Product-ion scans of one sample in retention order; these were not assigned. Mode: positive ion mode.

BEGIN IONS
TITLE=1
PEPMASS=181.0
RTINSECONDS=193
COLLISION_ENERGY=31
133.1 59
134.1 100
135.1 27
138.1 4
149.0 49
152.1 7
153.1 5
162.1 7
163.1 25
164.2 11
END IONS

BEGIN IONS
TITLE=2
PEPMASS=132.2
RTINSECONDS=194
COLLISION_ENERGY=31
86.1 100
114.1 2
END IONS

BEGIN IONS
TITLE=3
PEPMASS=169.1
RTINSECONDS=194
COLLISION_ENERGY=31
123.1 3
137.0 3
141.2 5
150.2 59
151.1 100
END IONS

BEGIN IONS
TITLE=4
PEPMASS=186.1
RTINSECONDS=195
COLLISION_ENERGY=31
110.1 73
123.1 26
126.1 13
139.1 20
149.2 10
151.1 17
157.1 15
167.1 100
168.2 58
169.1 100
END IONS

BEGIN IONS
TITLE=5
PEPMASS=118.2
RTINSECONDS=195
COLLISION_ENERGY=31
72.1 100
100.0 3
END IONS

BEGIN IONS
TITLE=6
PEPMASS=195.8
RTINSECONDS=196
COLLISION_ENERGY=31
151.1 2
163.9 100
177.1 6
178.1 5
END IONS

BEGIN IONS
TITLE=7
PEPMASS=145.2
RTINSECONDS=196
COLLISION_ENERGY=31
85.1 100
86.1 7
89.1 24
98.1 4
99.1 10
101.1 3
103.2 5
127.0 88
END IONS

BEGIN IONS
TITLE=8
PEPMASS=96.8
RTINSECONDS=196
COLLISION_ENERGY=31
55.1 34
67.2 9
68.4 7
69.2 73
79.2 100
88.1 2
END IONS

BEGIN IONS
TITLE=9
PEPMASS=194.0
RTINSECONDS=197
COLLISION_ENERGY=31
135.1 18
147.0 16
149.0 21
161.3 20
162.0 100
165.1 26
166.2 18
175.1 42
176.2 41
177.1 89
END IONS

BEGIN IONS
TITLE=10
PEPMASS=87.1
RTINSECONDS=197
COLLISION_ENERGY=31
69.1 100
END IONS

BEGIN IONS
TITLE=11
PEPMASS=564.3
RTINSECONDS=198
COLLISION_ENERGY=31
547.2 100
END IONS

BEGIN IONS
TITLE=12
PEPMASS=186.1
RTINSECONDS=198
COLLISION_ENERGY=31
110.1 55
111.1 14
123.2 26
139.2 10
140.1 9
151.1 14
157.1 14
167.1 88
168.3 51
169.0 100
END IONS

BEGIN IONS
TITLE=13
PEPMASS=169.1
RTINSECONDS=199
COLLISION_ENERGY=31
123.1 4
137.1 3
141.2 9
150.1 63
151.1 100
END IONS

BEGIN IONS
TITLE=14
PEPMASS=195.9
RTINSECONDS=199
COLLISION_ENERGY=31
151.0 2
154.1 3
163.9 100
177.1 11
178.1 7
179.1 2
END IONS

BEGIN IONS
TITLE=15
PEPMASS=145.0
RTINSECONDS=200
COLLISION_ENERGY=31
84.3 3
85.1 100
86.2 7
89.2 3
98.2 6
99.1 11
101.1 6
103.2 5
126.2 8
127.1 81
END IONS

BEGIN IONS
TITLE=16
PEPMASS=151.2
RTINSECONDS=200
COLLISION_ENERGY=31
107.1 2
123.1 100
124.1 13
END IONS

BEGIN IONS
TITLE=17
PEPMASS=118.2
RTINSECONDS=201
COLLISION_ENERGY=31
72.1 100
100.2 3
END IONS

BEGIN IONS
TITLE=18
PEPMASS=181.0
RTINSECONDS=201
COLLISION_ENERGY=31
121.2 4
133.1 55
134.2 100
135.1 24
138.2 5
149.0 78
152.1 8
162.1 11
163.1 37
164.1 4
END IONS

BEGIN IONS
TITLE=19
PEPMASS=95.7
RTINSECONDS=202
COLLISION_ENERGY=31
63.2 15
67.2 100
68.1 16
END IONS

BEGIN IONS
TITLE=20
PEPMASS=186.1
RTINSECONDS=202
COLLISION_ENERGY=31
110.1 57
123.2 27
139.1 13
140.2 17
149.2 9
151.1 14
157.1 11
167.1 76
168.3 40
169.0 100
END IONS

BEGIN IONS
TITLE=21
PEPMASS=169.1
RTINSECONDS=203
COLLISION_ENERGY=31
113.1 2
123.2 4
124.2 4
137.0 5
141.2 6
150.1 69
151.1 100
END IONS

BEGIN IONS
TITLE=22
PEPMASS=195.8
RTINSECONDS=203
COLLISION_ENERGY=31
151.1 2
163.9 100
177.1 7
178.1 7
END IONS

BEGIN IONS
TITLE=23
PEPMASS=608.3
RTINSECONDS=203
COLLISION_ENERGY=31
353.1 2
397.2 3
503.2 2
547.3 2
591.2 100
END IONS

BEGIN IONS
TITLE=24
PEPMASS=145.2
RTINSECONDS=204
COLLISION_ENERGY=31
85.1 100
86.2 7
98.1 3
99.1 10
101.0 4
103.1 5
127.0 79
END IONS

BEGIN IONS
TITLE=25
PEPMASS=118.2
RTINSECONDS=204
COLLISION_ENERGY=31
72.1 100
100.1 3
END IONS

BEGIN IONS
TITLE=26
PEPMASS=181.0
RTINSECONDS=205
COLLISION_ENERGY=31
121.2 4
123.1 4
133.2 66
134.1 100
135.1 27
138.1 6
149.0 46
152.1 7
162.1 12
163.1 27
END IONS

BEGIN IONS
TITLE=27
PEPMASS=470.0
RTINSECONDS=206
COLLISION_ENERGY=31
396.2 100
397.1 21
410.1 4
423.0 17
424.1 10
425.1 6
451.1 12
452.1 26
453.2 5
460.1 3
END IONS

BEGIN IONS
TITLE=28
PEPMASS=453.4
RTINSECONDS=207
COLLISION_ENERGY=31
209.2 12
210.2 4
226.3 6
336.3 8
435.4 100
436.4 35
END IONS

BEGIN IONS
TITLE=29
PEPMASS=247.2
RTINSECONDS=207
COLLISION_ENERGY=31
144.1 100
161.2 2
185.2 4
186.1 3
203.1 25
229.0 13
END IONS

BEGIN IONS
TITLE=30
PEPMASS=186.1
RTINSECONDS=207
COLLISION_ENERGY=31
110.1 69
123.1 17
139.1 14
144.2 11
151.2 12
154.0 9
157.1 14
167.1 100
168.3 55
169.0 77
END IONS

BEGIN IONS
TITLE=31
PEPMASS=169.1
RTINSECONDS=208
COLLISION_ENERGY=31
123.1 4
137.0 6
141.2 6
150.1 66
151.1 100
END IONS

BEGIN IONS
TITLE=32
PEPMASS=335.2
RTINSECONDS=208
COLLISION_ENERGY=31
318.1 74
326.6 100
END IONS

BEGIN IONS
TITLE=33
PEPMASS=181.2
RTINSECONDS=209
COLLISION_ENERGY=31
133.1 52
134.1 100
135.1 42
136.2 5
161.1 2
162.0 4
END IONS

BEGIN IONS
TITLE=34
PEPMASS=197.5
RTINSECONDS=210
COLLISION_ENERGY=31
124.0 100
151.2 3
152.1 4
164.2 3
165.2 7
166.2 6
168.2 5
179.0 6
180.1 19
181.2 31
END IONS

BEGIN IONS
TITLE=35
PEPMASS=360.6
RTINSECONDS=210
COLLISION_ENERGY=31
311.2 45
312.2 100
313.2 83
314.1 29
317.1 72
333.2 15
340.4 25
341.2 61
342.3 76
343.2 18
END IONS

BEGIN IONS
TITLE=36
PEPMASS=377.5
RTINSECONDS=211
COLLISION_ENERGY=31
242.1 33
243.2 36
268.2 43
330.2 42
332.1 34
333.2 68
334.2 78
358.1 62
359.2 100
360.2 57
END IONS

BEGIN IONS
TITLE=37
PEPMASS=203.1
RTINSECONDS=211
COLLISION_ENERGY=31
144.2 26
156.0 40
157.0 15
158.2 23
159.0 100
171.0 20
175.2 15
184.1 33
185.1 57
186.2 25
END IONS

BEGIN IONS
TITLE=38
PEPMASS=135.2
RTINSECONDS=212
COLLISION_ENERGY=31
73.1 3
89.1 100
93.1 2
107.2 8
117.2 5
135.2 9
END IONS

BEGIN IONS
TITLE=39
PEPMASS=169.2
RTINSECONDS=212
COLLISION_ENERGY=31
107.2 2
123.1 4
137.0 6
141.1 7
150.2 66
151.1 100
END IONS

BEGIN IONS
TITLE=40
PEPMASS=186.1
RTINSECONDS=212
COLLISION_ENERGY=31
110.1 77
111.2 11
123.1 18
126.2 9
139.1 14
151.1 12
157.1 21
167.0 100
168.2 38
169.0 84
END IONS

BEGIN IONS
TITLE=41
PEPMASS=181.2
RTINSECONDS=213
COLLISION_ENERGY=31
132.2 3
133.2 60
134.1 100
135.1 26
136.2 2
149.0 18
161.0 2
162.0 4
163.1 4
END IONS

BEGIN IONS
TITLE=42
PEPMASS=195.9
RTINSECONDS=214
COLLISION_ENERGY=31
151.1 3
163.4 14
164.0 100
177.1 6
178.1 7
179.0 2
181.6 2
END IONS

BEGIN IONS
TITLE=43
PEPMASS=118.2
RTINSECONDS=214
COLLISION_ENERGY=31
72.1 100
100.0 3
END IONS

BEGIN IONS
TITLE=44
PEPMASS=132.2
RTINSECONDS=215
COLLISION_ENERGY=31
86.1 100
114.0 2
END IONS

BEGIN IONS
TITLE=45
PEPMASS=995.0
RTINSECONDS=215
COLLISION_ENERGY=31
927.3 22
948.3 5
950.5 10
951.2 97
970.8 18
978.4 3
980.6 4
981.3 100
982.8 3
983.7 2
END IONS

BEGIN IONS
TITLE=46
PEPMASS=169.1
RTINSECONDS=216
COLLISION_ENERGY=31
107.1 3
123.2 5
137.0 7
141.1 9
150.2 82
151.1 100
END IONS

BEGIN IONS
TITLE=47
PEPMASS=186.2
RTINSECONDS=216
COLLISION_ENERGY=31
110.1 73
123.1 27
139.1 17
140.1 13
151.1 15
157.2 17
158.1 11
167.1 96
168.3 55
169.1 100
END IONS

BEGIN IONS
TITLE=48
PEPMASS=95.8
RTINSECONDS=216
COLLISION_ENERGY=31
67.2 100
68.3 9
END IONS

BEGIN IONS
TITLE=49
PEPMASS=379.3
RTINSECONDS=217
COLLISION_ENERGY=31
273.5 2
362.2 82
370.6 100
END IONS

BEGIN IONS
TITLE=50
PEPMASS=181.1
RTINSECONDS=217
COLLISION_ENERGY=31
132.3 4
133.2 62
134.2 100
135.1 22
149.0 23
160.8 2
162.0 5
163.1 8
END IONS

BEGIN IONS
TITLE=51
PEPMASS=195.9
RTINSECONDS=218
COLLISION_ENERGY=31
151.1 3
154.1 3
163.9 100
177.1 6
178.1 9
179.1 2
END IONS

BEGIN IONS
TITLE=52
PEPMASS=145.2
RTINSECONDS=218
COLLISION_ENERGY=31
85.1 100
86.2 6
98.1 4
99.1 11
101.0 4
103.1 6
127.0 82
END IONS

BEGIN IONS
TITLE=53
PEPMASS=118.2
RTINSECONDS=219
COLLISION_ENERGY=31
72.1 100
100.1 4
END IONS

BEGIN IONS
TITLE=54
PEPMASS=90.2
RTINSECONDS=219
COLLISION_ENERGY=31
59.2 4
61.4 12
62.2 29
70.8 2
72.1 100
73.1 6
90.1 2
END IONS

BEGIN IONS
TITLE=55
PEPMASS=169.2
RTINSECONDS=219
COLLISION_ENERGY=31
109.1 2
123.1 5
137.0 7
141.2 10
150.1 73
151.1 100
END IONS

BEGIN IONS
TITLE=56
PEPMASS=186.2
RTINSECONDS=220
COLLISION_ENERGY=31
110.1 39
123.1 22
139.2 9
140.2 8
144.1 8
151.2 10
157.1 11
167.1 54
168.3 39
169.0 100
END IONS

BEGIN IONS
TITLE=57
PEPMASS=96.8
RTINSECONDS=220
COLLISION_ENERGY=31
55.1 59
67.1 4
69.1 70
79.1 100
97.2 3
END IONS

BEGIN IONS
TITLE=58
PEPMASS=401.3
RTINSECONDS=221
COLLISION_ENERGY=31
251.6 4
295.5 3
384.2 100
392.7 94
END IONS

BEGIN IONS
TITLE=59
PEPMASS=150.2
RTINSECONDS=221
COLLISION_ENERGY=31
107.1 70
108.2 4
121.0 20
122.2 24
123.2 78
130.2 12
131.1 80
132.1 100
133.2 29
150.1 20
END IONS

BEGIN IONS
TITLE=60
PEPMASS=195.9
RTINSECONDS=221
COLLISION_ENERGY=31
135.1 2
149.1 3
151.2 4
154.2 3
163.3 12
164.0 100
167.1 2
177.2 9
178.1 12
179.1 3
END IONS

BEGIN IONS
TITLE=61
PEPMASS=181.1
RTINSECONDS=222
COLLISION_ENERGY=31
132.3 4
133.2 56
134.1 100
135.1 21
139.2 2
149.0 23
161.0 2
162.1 4
163.1 7
END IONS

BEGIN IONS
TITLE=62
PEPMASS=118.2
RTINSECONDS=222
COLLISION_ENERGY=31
72.1 100
100.1 3
END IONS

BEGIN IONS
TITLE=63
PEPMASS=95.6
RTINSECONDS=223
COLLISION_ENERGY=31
63.2 8
67.2 100
68.0 26
77.1 10
79.1 3
81.0 9
END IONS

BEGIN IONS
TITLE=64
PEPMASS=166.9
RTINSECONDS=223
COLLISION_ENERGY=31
107.2 15
120.1 86
121.1 26
123.2 12
135.1 80
138.1 21
139.2 21
148.1 14
149.1 100
150.1 49
END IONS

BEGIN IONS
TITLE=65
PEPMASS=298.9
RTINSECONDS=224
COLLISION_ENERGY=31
150.1 100
END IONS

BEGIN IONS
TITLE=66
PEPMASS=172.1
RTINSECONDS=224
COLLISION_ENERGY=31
88.2 22
89.2 54
125.1 14
126.2 14
130.2 90
135.1 21
140.1 15
153.1 100
154.1 45
155.1 47
END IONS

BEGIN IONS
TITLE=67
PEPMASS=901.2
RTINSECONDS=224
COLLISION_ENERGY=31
700.2 26
718.0 22
726.3 25
727.0 26
735.6 16
792.0 24
860.0 52
863.0 15
863.8 100
867.1 23
END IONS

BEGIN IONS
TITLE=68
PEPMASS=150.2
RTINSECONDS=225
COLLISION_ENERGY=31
121.1 3
122.2 11
123.1 14
130.1 17
131.1 97
132.2 100
133.1 14
148.0 2
150.2 20
END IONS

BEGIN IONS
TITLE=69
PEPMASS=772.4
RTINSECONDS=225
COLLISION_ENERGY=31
593.0 15
596.4 19
717.0 25
719.2 46
719.9 100
726.5 13
738.7 16
741.0 14
741.9 33
745.9 15
END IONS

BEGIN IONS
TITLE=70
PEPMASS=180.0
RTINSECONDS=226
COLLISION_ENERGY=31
119.2 4
121.2 4
132.2 4
133.2 16
134.2 10
151.1 2
152.0 2
161.1 19
163.0 100
END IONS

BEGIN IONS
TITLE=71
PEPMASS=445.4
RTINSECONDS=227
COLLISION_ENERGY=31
229.7 4
251.6 8
273.5 6
295.6 7
317.4 2
392.8 3
414.9 3
428.3 100
436.7 51
437.4 3
END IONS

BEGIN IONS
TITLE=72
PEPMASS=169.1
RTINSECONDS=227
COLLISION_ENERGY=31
107.2 2
123.1 6
137.0 13
141.1 12
150.1 82
151.1 100
152.1 2
END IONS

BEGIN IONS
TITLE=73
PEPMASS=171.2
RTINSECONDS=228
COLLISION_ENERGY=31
72.1 12
89.1 100
152.1 7
153.2 5
END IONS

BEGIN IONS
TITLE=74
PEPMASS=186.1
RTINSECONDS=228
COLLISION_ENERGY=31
110.2 56
111.2 9
123.1 21
139.1 15
140.2 9
153.0 10
157.1 19
167.1 89
168.3 43
169.0 100
END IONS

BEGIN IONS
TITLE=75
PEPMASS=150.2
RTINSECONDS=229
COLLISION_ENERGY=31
107.2 13
109.2 5
121.0 17
122.1 24
123.1 86
130.1 16
131.1 86
132.1 100
133.1 29
150.1 20
END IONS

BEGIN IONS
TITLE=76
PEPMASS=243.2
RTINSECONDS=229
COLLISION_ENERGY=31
172.1 100
173.1 12
198.1 75
199.2 13
200.1 91
201.1 9
216.1 14
225.3 5
226.0 26
243.1 16
END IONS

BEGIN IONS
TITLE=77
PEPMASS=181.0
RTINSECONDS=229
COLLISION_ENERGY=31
132.2 3
133.2 65
134.1 100
135.1 21
148.9 21
161.0 3
162.0 5
163.1 9
END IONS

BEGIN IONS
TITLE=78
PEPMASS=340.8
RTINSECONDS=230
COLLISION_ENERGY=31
127.1 7
156.1 5
171.1 100
298.0 2
310.2 16
311.1 4
322.3 5
323.3 4
325.0 2
END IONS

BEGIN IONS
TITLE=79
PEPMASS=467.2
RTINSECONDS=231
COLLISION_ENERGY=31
221.1 4
229.6 7
251.6 8
273.6 11
295.5 7
317.5 5
414.8 6
436.8 5
450.2 100
458.7 26
END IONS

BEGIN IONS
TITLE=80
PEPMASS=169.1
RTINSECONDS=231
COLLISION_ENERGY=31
123.1 5
137.0 11
141.1 10
150.2 85
151.1 100
152.1 2
END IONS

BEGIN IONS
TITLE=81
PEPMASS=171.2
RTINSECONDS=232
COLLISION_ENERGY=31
72.1 11
89.1 100
125.2 4
152.1 8
153.1 5
END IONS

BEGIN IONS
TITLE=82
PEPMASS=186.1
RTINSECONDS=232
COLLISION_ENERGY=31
110.1 57
123.1 24
139.1 14
140.1 11
151.2 13
153.2 10
157.1 16
167.1 81
168.2 49
169.0 100
END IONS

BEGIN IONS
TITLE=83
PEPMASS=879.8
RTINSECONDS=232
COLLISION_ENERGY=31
649.5 20
726.7 32
735.7 16
783.3 16
792.2 31
834.6 36
838.1 100
845.6 23
849.1 17
866.8 98
END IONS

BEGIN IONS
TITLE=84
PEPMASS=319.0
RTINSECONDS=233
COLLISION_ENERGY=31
167.3 18
272.1 62
273.1 29
274.1 18
275.2 19
277.2 85
288.3 26
299.1 19
300.2 100
301.2 61
END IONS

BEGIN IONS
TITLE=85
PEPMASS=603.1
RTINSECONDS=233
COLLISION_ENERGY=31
272.2 12
301.0 51
302.1 100
303.1 56
304.1 12
332.3 19
469.3 12
556.3 9
584.2 15
586.4 12
END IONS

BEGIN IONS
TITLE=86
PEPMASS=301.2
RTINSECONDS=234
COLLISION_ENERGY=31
133.1 66
134.1 100
135.1 2
270.2 3
271.2 12
END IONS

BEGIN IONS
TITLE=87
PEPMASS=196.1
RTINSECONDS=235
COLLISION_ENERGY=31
149.1 6
150.1 100
163.2 5
164.0 20
END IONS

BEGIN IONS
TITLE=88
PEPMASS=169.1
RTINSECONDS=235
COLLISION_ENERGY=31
107.2 3
109.2 3
123.3 6
137.0 14
141.2 12
150.2 92
151.1 100
152.1 2
END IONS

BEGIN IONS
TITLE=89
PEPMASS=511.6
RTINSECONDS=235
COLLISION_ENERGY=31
229.6 11
251.6 14
273.7 15
295.6 13
317.5 7
458.8 12
480.9 12
493.6 6
494.3 100
502.7 15
END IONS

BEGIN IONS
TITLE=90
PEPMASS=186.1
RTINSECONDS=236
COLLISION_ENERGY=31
110.2 65
123.2 17
139.1 12
140.1 14
151.1 13
153.0 11
157.1 21
167.1 80
168.2 48
169.0 100
END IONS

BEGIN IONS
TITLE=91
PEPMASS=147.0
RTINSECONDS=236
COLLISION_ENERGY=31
85.0 28
86.2 53
100.1 33
101.1 27
102.0 8
115.1 14
118.2 23
119.1 11
128.1 89
129.1 100
END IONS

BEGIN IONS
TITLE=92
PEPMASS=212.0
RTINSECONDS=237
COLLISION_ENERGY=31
149.2 56
166.1 28
167.1 18
177.2 18
179.0 24
180.0 19
183.1 21
193.1 89
194.0 100
195.1 47
END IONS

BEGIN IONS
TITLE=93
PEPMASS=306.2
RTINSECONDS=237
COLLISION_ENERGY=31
146.1 3
201.1 5
228.1 6
242.2 4
260.1 9
270.1 3
288.1 100
289.2 11
END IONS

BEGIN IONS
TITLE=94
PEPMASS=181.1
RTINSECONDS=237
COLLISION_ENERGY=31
132.1 3
133.2 60
134.1 100
135.1 23
149.1 38
152.1 2
161.1 2
162.1 5
163.1 10
END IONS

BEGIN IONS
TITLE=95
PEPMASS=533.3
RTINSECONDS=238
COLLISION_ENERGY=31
221.0 8
229.5 15
243.1 6
251.6 15
273.5 20
295.5 14
317.5 8
480.7 14
502.8 17
516.2 100
END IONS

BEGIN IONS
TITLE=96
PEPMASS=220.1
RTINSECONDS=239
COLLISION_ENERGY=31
126.1 12
173.0 5
187.2 2
188.0 3
191.1 4
192.2 2
201.2 11
202.4 65
203.1 100
END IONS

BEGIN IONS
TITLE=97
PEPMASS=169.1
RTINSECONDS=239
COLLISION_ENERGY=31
107.1 3
109.2 3
123.1 7
137.0 18
141.2 13
150.2 87
151.1 100
152.2 2
END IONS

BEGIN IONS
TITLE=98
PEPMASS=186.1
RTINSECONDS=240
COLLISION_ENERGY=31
83.1 100
84.1 18
110.1 52
111.1 29
123.1 26
129.1 56
157.1 16
167.1 77
168.2 53
169.0 94
END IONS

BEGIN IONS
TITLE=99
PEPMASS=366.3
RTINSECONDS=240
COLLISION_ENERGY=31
264.3 9
292.2 4
293.3 7
305.3 5
320.3 100
321.3 20
322.3 7
END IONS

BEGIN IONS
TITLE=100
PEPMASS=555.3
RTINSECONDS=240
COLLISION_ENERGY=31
221.1 15
229.6 12
251.6 20
273.4 23
295.5 14
317.5 9
502.8 15
524.8 21
537.6 8
538.3 100
END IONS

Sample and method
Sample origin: Rattus norvegicus
MS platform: Thermo Q Exactive Orbitrap
Sample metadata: method: positive mode, reversed phase C18-PFP; material: brain tissue; chromatography: Reversed phase; ACE Excel 2 C18-PFP (100 x 2.1mm, 2um)
Project: Cocaine administration and withdrawal
